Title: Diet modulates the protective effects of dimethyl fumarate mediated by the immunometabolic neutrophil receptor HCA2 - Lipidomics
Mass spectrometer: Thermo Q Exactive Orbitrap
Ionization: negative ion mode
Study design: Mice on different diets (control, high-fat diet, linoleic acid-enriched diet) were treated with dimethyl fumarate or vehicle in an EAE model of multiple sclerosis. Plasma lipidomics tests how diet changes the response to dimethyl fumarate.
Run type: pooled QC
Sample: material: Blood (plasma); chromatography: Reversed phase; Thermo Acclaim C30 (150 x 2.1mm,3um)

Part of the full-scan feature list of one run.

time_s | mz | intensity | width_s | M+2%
911 | 1253.600 | 8.0e4 | 16 | -
911 | 1321.587 | 7.6e4 | 16 | -
911 | 1587.954 | 4.7e4 | 11 | -
911 | 1271.522 | 4.3e4 | 13 | -
911 | 1457.562 | 4.3e4 | 17 | -
914 | 1045.578 | 1.8e5 | 16 | 28
914 | 680.621 | 1.8e5 | 16 | -
914 | 1375.561 | 1.4e5 | 20 | -
914 | 1181.553 | 1.2e5 | 20 | -
914 | 1777.310 | 1.0e5 | 11 | -
914 | 938.784 | 8.8e4 | 8 | -
914 | 726.627 | 8.4e4 | 16 | -
914 | 1389.576 | 8.3e4 | 13 | -
914 | 1067.561 | 6.7e4 | 11 | -
914 | 1317.527 | 6.6e4 | 18 | -
914 | 1385.514 | 5.9e4 | 17 | -
914 | 735.503 | 4.1e4 | 67 | -
916 | 990.650 | 5.7e5 | 12 | 15
916 | 898.701 | 5.3e5 | 11 | 18
916 | 1102.852 | 3.2e5 | 11 | 23
916 | 868.690 | 3.1e5 | 11 | -
916 | 977.590 | 3.1e5 | 18 | 15
916 | 707.596 | 2.9e5 | 11 | -
916 | 908.594 | 2.9e5 | 12 | 29
916 | 936.675 | 2.6e5 | 14 | 17
916 | 976.582 | 2.4e5 | 11 | -
916 | 680.577 | 2.3e5 | 11 | 43
916 | 1112.556 | 1.8e5 | 8 | -
916 | 912.634 | 1.6e5 | 17 | -
916 | 936.614 | 1.5e5 | 8 | 58
916 | 1641.336 | 1.5e5 | 8 | -
916 | 883.694 | 1.5e5 | 24 | -
916 | 1044.571 | 1.1e5 | 11 | -
916 | 954.598 | 1.1e5 | 8 | -
916 | 972.571 | 1.0e5 | 10 | -
916 | 1180.545 | 1.0e5 | 11 | -
916 | 1126.624 | 9.0e4 | 10 | -
916 | 1022.586 | 8.5e4 | 8 | -
916 | 833.615 | 8.4e4 | 63 | -
916 | 970.572 | 8.3e4 | 8 | -
916 | 1710.327 | 8.2e4 | 8 | -
916 | 855.594 | 7.9e4 | 18 | -
916 | 1845.294 | 7.7e4 | 11 | -
916 | 1735.336 | 6.6e4 | 8 | -
916 | 1008.520 | 6.6e4 | 6 | -
916 | 1200.579 | 6.3e4 | 21 | -
916 | 838.599 | 6.0e4 | 13 | -
916 | 1248.534 | 4.8e4 | 10 | -
916 | 1203.535 | 4.2e4 | 9 | -
916 | 336.859 | 4.0e4 | 40 | -
918 | 1397.349 | 1.7e5 | 8 | -
918 | 1058.637 | 1.5e5 | 10 | -
918 | 654.606 | 1.1e5 | 11 | -
918 | 1395.348 | 1.1e5 | 8 | -
918 | 1004.663 | 9.2e4 | 8 | -
918 | 1399.346 | 9.1e4 | 6 | -
918 | 896.680 | 8.9e4 | 12 | -
918 | 1090.573 | 7.8e4 | 8 | -
918 | 980.623 | 7.2e4 | 12 | -
918 | 1132.590 | 7.1e4 | 27 | -
918 | 931.704 | 6.3e4 | 10 | -
918 | 854.744 | 5.4e4 | 10 | -
918 | 852.614 | 4.8e4 | 10 | -
918 | 1072.650 | 4.2e4 | 10 | -
919 | 1239.833 | 1.7e5 | 9 | -
919 | 772.590 | 1.5e5 | 21 | -
919 | 691.569 | 1.3e5 | 9 | -
919 | 1193.828 | 1.0e5 | 11 | -
919 | 1451.269 | 4.3e4 | 7 | -
919 | 1413.340 | 4.2e4 | 5 | -
919 | 1307.820 | 3.9e4 | 9 | -
922 | 746.572 | 3.5e4 | 11 | -
923 | 776.563 | 1.1e5 | 10 | -
923 | 994.730 | 9.0e4 | 11 | -
925 | 1497.927 | 1.6e5 | 13 | -
925 | 832.611 | 1.5e5 | 66 | -
925 | 794.609 | 4.8e4 | 9 | -
925 | 824.665 | 3.7e4 | 15 | -
927 | 804.596 | 3.4e5 | 11 | -
927 | 824.582 | 3.2e5 | 11 | -
927 | 892.570 | 1.5e5 | 11 | -
927 | 842.676 | 1.4e5 | 13 | -
927 | 1484.922 | 1.3e5 | 13 | -
927 | 960.558 | 1.2e5 | 11 | -
927 | 872.585 | 7.7e4 | 11 | -
927 | 1028.549 | 6.5e4 | 13 | -
927 | 654.562 | 5.7e4 | 10 | -
927 | 1096.534 | 5.3e4 | 11 | -
927 | 905.686 | 5.0e4 | 10 | -
927 | 1164.521 | 4.4e4 | 9 | -
927 | 1232.508 | 3.6e4 | 9 | -
929 | 964.634 | 2.9e5 | 13 | 17
929 | 664.591 | 2.5e5 | 10 | -
929 | 750.547 | 2.3e5 | 11 | 10
929 | 873.690 | 1.6e5 | 10 | -
929 | 618.585 | 1.5e5 | 11 | -
929 | 968.715 | 1.5e5 | 11 | -
929 | 1076.838 | 1.3e5 | 11 | 28
929 | 882.581 | 1.2e5 | 13 | -
929 | 950.568 | 1.0e5 | 13 | -
929 | 1032.622 | 9.7e4 | 11 | -
929 | 765.607 | 9.2e4 | 10 | -
929 | 1086.545 | 7.6e4 | 11 | -
929 | 978.646 | 6.5e4 | 16 | -
929 | 944.560 | 6.3e4 | 11 | -
929 | 1154.534 | 6.1e4 | 10 | -
929 | 1036.702 | 6.0e4 | 9 | -
929 | 1018.556 | 6.0e4 | 11 | -
929 | 1100.609 | 6.0e4 | 11 | -
929 | 946.555 | 5.4e4 | 10 | -
929 | 620.601 | 5.2e4 | 14 | -
929 | 928.583 | 3.9e4 | 10 | -
932 | 814.680 | 3.7e5 | 10 | 16
932 | 866.631 | 3.0e5 | 12 | -
932 | 910.658 | 2.9e5 | 16 | -
932 | 890.631 | 1.2e5 | 19 | -
932 | 850.655 | 9.8e4 | 8 | -
932 | 934.618 | 5.5e4 | 16 | -
932 | 1279.621 | 5.3e4 | 30 | -
932 | 877.677 | 5.0e4 | 8 | -
932 | 880.692 | 4.3e4 | 10 | -
932 | 1343.547 | 4.1e4 | 21 | -
932 | 1046.634 | 4.0e4 | 14 | -
932 | 1002.608 | 3.8e4 | 12 | -
932 | 1208.577 | 3.5e4 | 26 | -
934 | 1130.631 | 2.1e5 | 18 | 28
934 | 814.600 | 1.6e5 | 13 | -
934 | 1004.614 | 5.6e4 | 19 | -
934 | 1347.607 | 4.9e4 | 26 | -
934 | 1255.573 | 3.8e4 | 19 | -
936 | 927.678 | 3.6e5 | 16 | 23
936 | 1063.653 | 1.6e5 | 16 | -
936 | 1401.577 | 1.2e5 | 18 | 47
936 | 840.615 | 1.1e5 | 16 | -
936 | 1469.568 | 7.9e4 | 18 | 43
936 | 1071.596 | 7.2e4 | 14 | 34
936 | 1139.583 | 6.6e4 | 16 | -
936 | 1415.594 | 4.6e4 | 25 | -
937 | 1198.619 | 1.6e5 | 18 | -
937 | 1266.605 | 1.1e5 | 20 | 29
937 | 894.662 | 1.1e5 | 24 | -
937 | 1334.593 | 9.0e4 | 18 | -
937 | 1161.737 | 6.5e4 | 18 | -
937 | 1537.557 | 5.6e4 | 22 | 54
937 | 1187.586 | 4.3e4 | 19 | -
937 | 666.605 | 4.2e4 | 16 | -
937 | 1212.636 | 4.0e4 | 31 | -
937 | 1483.583 | 3.7e4 | 19 | -
939 | 995.665 | 2.0e5 | 16 | -
939 | 912.673 | 1.8e5 | 23 | -
939 | 527.383 | 4.1e4 | 11 | -
939 | 1187.754 | 3.9e4 | 15 | -
939 | 486.850 | 3.6e4 | 57 | -
939 | 898.581 | 3.5e4 | 30 | -
939 | 344.999 | 3.4e4 | 80 | -
939 | 1459.535 | 3.4e4 | 12 | -
939 | 1393.552 | 3.4e4 | 14 | -
941 | 663.350 | 1.4e5 | 11 | -
941 | 673.378 | 1.2e5 | 7 | -
941 | 1383.876 | 7.0e4 | 10 | -
941 | 792.594 | 4.9e4 | 10 | -
941 | 527.128 | 3.9e4 | 6 | -
941 | 653.321 | 3.7e4 | 8 | -
941 | 1141.594 | 3.4e4 | 13 | -
942 | 1496.923 | 6.0e5 | 12 | 45
942 | 640.591 | 9.7e4 | 8 | -
942 | 1632.897 | 5.5e4 | 7 | -
942 | 594.585 | 4.7e4 | 10 | -
942 | 1451.865 | 4.5e4 | 7 | -
943 | 1564.910 | 8.9e4 | 12 | 44
943 | 804.578 | 8.0e4 | 47 | -
943 | 1143.646 | 5.8e4 | 32 | -
943 | 842.631 | 5.4e4 | 14 | -
943 | 932.604 | 4.4e4 | 9 | -
943 | 1076.661 | 4.2e4 | 27 | -
945 | 806.611 | 3.3e5 | 20 | -
945 | 864.615 | 1.5e5 | 12 | -
945 | 942.587 | 3.7e4 | 16 | -
947 | 886.658 | 3.8e5 | 16 | 13
947 | 700.605 | 3.7e5 | 13 | -
947 | 637.592 | 2.4e5 | 9 | -
947 | 727.624 | 2.3e5 | 13 | 14
947 | 939.683 | 1.7e5 | 19 | 19
947 | 702.602 | 1.3e5 | 9 | -
947 | 752.563 | 1.2e5 | 11 | 17
947 | 654.582 | 1.1e5 | 9 | -
947 | 591.586 | 8.5e4 | 9 | -
947 | 1007.672 | 7.8e4 | 16 | -
947 | 811.672 | 7.2e4 | 14 | -
947 | 726.548 | 7.1e4 | 9 | -
947 | 874.599 | 7.1e4 | 20 | -
947 | 970.731 | 6.8e4 | 9 | -
947 | 627.562 | 6.2e4 | 9 | 33
947 | 954.647 | 5.9e4 | 18 | -
947 | 778.621 | 4.2e4 | 9 | -
947 | 1022.635 | 4.2e4 | 14 | -
947 | 754.660 | 3.7e4 | 9 | -
947 | 944.716 | 3.7e4 | 8 | -
949 | 854.677 | 3.8e5 | 11 | -
949 | 833.679 | 3.0e5 | 16 | 14
